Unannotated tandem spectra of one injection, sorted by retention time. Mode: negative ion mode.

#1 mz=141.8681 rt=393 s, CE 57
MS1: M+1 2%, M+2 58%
[56.5516 (467); 67.1307 (561); 81.1066 (527); 117.6172 (535); 141.8681 (10000)]

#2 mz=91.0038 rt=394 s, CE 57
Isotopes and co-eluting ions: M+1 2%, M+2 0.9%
[56.2746 (9493); 58.3531 (8926); 69.5026 (8690); 76.7154 (10000)]

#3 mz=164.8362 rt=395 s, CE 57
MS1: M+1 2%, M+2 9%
[147.0450 (76); 164.8362 (10000)]

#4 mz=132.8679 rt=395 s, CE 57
[132.8369 (132); 132.8679 (10000); 132.8925 (146); 133.0667 (89)]

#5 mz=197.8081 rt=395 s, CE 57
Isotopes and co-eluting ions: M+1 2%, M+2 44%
[160.8422 (3853); 162.8392 (10000); 197.8081 (7422)]

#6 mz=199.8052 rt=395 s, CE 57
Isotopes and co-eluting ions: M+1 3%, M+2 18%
[162.8392 (10000); 164.8362 (9302); 199.8052 (8110)]

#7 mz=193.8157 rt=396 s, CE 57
[158.8467 (10000); 193.8156 (4768)]

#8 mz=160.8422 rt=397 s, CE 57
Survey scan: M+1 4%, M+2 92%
[157.8632 (81); 160.8422 (10000)]

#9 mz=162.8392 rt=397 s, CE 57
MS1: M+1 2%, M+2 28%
[159.8604 (89); 162.8393 (10000)]

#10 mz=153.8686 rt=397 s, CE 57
[118.8997 (383); 153.8687 (10000)]

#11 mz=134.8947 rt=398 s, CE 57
[99.9258 (1680); 100.9259 (52); 134.8948 (10000)]

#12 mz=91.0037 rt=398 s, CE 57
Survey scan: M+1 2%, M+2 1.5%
[62.4749 (9944); 65.8208 (10000); 69.7014 (9273); 82.6437 (9615)]

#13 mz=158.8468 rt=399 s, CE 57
[65.9922 (152); 104.9082 (201); 121.8969 (150); 158.8469 (10000)]

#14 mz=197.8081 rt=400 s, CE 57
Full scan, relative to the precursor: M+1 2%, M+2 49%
[160.8422 (3655); 162.8392 (9424); 197.8082 (10000)]

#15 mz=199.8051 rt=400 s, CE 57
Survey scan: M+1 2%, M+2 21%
[162.8392 (9341); 164.8362 (8638); 199.8052 (10000)]

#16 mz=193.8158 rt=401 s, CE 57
[158.8468 (10000); 193.8157 (4861)]

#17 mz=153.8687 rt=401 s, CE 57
[118.8997 (444); 153.8688 (10000)]

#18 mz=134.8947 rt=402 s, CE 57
[99.9259 (2031); 100.9259 (104); 134.8948 (10000)]

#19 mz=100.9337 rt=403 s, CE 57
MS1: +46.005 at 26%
[82.0817 (6826); 97.8639 (6270); 100.9331 (10000)]

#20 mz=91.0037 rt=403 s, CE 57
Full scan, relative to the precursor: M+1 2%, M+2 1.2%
[61.2147 (10000)]

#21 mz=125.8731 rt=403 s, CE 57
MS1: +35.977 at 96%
[56.0318 (3435); 87.0729 (4167); 122.8942 (6489); 125.8732 (10000)]

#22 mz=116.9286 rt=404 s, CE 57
[73.0296 (2373); 99.0086 (239); 99.9259 (7144); 100.9259 (370); 116.9286 (10000)]

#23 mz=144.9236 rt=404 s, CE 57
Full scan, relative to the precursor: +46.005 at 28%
[51.8077 (363); 57.7439 (391); 93.6684 (517); 99.9259 (1160); 108.7052 (414); 112.4968 (452); 115.9208 (10000); 131.8812 (444)]

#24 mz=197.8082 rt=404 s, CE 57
[160.8422 (3562); 162.8393 (10000); 197.8082 (8545)]

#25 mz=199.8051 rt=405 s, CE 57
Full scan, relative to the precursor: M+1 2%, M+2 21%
[162.8392 (5503); 164.8361 (5396); 199.8052 (10000)]

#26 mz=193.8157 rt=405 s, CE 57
[158.8468 (10000); 193.8157 (4524)]

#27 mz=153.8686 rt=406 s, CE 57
[118.8998 (415); 153.8687 (10000)]

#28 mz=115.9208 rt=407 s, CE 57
[72.0455 (315); 73.0294 (620); 89.0145 (224); 98.0249 (493); 99.9259 (10000); 115.9207 (9307)]

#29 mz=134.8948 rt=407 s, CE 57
[99.9259 (2324); 100.9259 (92); 134.8947 (10000)]

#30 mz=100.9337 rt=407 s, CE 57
[99.9259 (10000); 99.9470 (149); 100.9260 (538); 100.9337 (310)]

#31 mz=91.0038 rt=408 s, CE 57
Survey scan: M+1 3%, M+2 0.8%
[54.2278 (9673); 75.5473 (10000)]

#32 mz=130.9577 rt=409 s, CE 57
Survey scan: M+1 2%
[57.2860 (10000); 58.2128 (8398); 82.6103 (9907); 84.7328 (8149)]

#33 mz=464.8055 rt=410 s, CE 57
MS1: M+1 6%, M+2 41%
[61.9028 (340); 104.9010 (501); 111.9271 (340); 128.9596 (10000); 174.8840 (355); 212.9211 (999); 222.0628 (387); 342.0857 (412)]

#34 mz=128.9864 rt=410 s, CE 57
[52.4156 (8589); 61.6833 (8149); 72.6030 (9878); 90.5074 (8101); 117.0301 (8906); 126.3162 (10000)]

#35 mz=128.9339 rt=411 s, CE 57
[50.1615 (9697); 84.3400 (9546); 86.3857 (9502); 120.6007 (10000)]

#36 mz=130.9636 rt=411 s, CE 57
[66.3055 (6328); 70.6566 (6646); 85.0660 (10000); 86.3338 (6724); 87.0451 (7583); 88.0343 (6138); 94.4454 (6943); 118.5946 (7578)]

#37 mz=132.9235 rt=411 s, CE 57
[57.9210 (385); 99.9260 (1006); 115.9207 (10000); 116.9206 (504); 132.9234 (707)]

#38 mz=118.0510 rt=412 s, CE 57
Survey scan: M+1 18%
[72.0089 (5372); 73.0294 (3007); 74.0248 (10000); 74.0329 (5068); 100.9257 (7736)]

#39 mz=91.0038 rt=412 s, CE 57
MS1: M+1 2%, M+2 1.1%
[53.7614 (9482); 63.6617 (7686); 77.1540 (10000)]

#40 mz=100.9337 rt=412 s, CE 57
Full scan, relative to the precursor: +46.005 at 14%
[99.9056 (165); 99.9259 (10000); 100.9259 (426); 100.9330 (124)]

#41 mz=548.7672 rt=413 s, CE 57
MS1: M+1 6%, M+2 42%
[51.0672 (399); 59.9972 (340); 61.9973 (381); 128.9596 (10000); 159.0393 (374); 212.9208 (1179); 215.1862 (343); 223.2432 (358); 296.8834 (2371); 342.0044 (405)]

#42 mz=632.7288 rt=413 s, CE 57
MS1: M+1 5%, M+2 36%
[53.0704 (520); 99.9045 (574); 128.9596 (10000); 212.9212 (2175); 215.2723 (604); 296.8837 (3857); 444.9587 (657); 459.5627 (550); 613.2797 (628)]

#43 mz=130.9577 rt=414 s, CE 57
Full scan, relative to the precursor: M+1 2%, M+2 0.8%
[73.7530 (7573); 78.1954 (10000); 96.8051 (8066); 120.6562 (8701)]

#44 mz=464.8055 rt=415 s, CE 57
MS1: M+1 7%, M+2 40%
[104.9073 (353); 128.9596 (10000); 172.1992 (393); 212.9215 (941); 279.0587 (385); 411.9689 (357)]

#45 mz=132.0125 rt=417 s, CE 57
[53.1648 (1489); 58.7237 (1718); 62.6401 (1588); 85.0579 (1610); 85.8100 (1765); 101.2282 (1766); 104.9071 (1902); 115.9206 (10000); 129.2695 (1591)]

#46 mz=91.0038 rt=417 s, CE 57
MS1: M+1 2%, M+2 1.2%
[55.5198 (8330); 60.0935 (10000); 63.6836 (8691); 75.7969 (8672)]

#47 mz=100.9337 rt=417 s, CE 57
[99.9049 (125); 99.9259 (10000); 100.9258 (460); 100.9335 (126)]

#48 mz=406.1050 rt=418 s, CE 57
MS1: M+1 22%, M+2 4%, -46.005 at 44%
[87.9251 (2401); 103.9202 (10000); 104.9274 (1766); 123.9464 (9614); 151.9428 (1558); 217.0043 (2542)]

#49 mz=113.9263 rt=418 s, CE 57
[54.8374 (1753); 66.3644 (1669); 79.7880 (1378); 97.9315 (10000); 113.9261 (5869)]

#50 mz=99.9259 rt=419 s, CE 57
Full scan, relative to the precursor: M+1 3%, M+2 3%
[99.9258 (10000); 99.9482 (90)]

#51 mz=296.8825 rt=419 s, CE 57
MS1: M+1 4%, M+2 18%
[64.9676 (347); 128.9596 (10000); 217.8087 (830); 217.8301 (567)]

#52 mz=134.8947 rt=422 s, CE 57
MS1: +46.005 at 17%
[51.0133 (145); 76.8994 (161); 99.9259 (1924); 116.9056 (165); 134.8948 (10000)]

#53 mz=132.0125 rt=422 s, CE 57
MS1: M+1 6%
[64.5228 (970); 72.1572 (1019); 99.9257 (1248); 115.9210 (10000)]

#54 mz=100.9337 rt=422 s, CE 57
[99.9055 (164); 99.9259 (10000); 99.9492 (77); 100.9259 (491); 100.9337 (162)]

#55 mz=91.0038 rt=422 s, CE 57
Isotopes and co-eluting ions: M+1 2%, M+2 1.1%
[50.0087 (8726); 51.9142 (8120); 53.0691 (7622); 54.0016 (8271); 57.9880 (9282); 57.9914 (7837); 62.0705 (6831); 66.9040 (8682); 69.9378 (7852); 73.0134 (8330); 73.9930 (8706); 74.0318 (10000); 76.9246 (8008); 78.9656 (9092); 80.0986 (7715); 87.0386 (8750)]

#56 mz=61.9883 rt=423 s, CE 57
[61.9883 (10000)]

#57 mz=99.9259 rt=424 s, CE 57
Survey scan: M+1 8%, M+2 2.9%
[99.9259 (10000); 99.9499 (86)]

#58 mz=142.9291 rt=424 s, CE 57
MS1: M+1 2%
[78.4786 (1519); 89.0146 (1571); 92.3369 (1383); 113.9263 (10000); 129.8374 (1562)]

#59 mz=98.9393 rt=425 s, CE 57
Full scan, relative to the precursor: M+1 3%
[78.9658 (10000)]

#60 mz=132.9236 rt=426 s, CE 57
[59.9370 (466); 70.9724 (410); 97.9312 (805); 99.9259 (1683); 115.9208 (10000); 116.9207 (783)]

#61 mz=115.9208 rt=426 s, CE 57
[66.9266 (234); 72.0458 (270); 98.0247 (325); 99.9259 (10000); 100.9255 (434); 115.9208 (6890)]

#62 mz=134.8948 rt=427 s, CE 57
[99.9259 (1886); 100.9257 (68); 134.8948 (10000)]

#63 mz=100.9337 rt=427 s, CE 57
[99.9259 (10000); 100.9259 (489); 100.9337 (408)]

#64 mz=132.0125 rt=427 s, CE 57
[97.9314 (1185); 99.9258 (1509); 111.0649 (491); 115.9208 (10000)]

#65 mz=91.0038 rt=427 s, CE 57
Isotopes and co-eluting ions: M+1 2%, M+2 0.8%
[56.0364 (6729); 59.0154 (9985); 66.8945 (8467); 69.9178 (8687); 69.9353 (7617); 70.0561 (7612); 78.9027 (9839); 80.0159 (10000); 81.8696 (7603); 83.9826 (8218); 88.1167 (8818)]

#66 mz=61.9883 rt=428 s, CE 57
[61.9883 (10000)]

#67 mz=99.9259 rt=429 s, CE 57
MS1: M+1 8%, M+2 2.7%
[99.9259 (10000); 99.9481 (98)]

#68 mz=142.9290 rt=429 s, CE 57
[51.0301 (817); 73.9814 (899); 97.9316 (2148); 99.9260 (1641); 113.9263 (10000)]

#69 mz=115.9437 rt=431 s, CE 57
[72.0457 (376); 73.0295 (303); 98.0247 (373); 99.9259 (10000); 100.9258 (239)]

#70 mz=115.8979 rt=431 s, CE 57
[72.0455 (257); 73.0295 (430); 98.0249 (341); 99.9259 (10000)]

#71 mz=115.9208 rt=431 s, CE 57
[83.9869 (247); 98.0246 (335); 99.9259 (10000); 115.9208 (7881)]

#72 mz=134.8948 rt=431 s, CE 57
[99.9259 (1882); 100.9259 (59); 134.8948 (10000)]

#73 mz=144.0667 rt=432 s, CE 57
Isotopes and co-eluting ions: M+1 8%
[99.9259 (1716); 115.9208 (10000); 116.9286 (420)]

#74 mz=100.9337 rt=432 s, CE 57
[99.9259 (10000); 100.9258 (454); 100.9336 (444)]

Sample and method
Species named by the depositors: Eggerthella lenta
Acquired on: Thermo Q Exactive HF hybrid Orbitrap
Run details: material: Bacterial culture supernatant; chromatography: HILIC; ACQUITY UPLC BEH Amide (150 x 2.1mm,1.7um); time: 44; time point: TP3; arg group: HR
Data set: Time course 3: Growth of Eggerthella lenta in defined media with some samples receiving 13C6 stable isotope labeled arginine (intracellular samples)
